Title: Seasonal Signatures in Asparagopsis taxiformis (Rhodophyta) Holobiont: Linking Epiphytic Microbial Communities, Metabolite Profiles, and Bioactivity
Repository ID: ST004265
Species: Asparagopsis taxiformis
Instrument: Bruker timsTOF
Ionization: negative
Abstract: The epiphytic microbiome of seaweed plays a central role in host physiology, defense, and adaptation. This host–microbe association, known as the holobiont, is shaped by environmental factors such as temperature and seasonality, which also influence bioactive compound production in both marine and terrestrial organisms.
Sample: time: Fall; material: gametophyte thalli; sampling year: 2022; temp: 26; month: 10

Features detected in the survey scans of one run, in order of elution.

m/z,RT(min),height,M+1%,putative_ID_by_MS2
369.3015,9.75,1.5e4,-,
498.8604,9.75,1.4e4,-,
500.8591,9.75,6.4e3,-,
533.0912,9.75,6.1e3,-,
395.3897,9.75,5.6e3,-,
784.9009,9.79,3.6e4,23,
820.8783,9.79,1.4e4,23,
531.0944,9.79,8.1e3,-,
746.9109,9.79,7.8e3,-,
830.9090,9.79,7.3e3,-,
339.3274,9.79,7.2e3,29,
874.8231,9.79,7.0e3,-,
844.9224,9.79,5.1e3,-,
832.9047,9.79,5.1e3,-,
824.8741,9.79,5.0e3,-,
527.3960,9.82,4.4e4,34,C30H55O7-
282.2809,9.82,8.9e3,-,
653.2491,9.82,7.0e3,-,
667.4227,9.85,1.2e4,-,
493.3541,9.85,1.1e4,-,
479.3381,9.85,5.1e3,-,
658.2782,9.88,1.7e5,29,
672.2937,9.88,1.6e5,29,
488.2576,9.88,2.7e4,28,
612.2729,9.88,2.4e4,26,
448.2450,9.88,1.1e4,30,
468.2513,9.88,1.1e4,25,
473.2829,9.88,9.2e3,-,
652.2879,9.88,8.3e3,-,
528.2698,9.88,7.5e3,-,
304.2663,9.88,5.8e3,-,
283.2647,9.91,1.5e6,18,
613.5604,9.91,4.9e4,42,
417.3231,9.91,2.6e4,26,
796.9031,9.91,1.1e4,25,
904.8341,9.91,9.8e3,21,
832.8802,9.91,9.0e3,27,
757.6564,9.91,8.8e3,55,
297.2803,9.91,7.1e3,-,
403.3073,9.91,6.6e3,-,
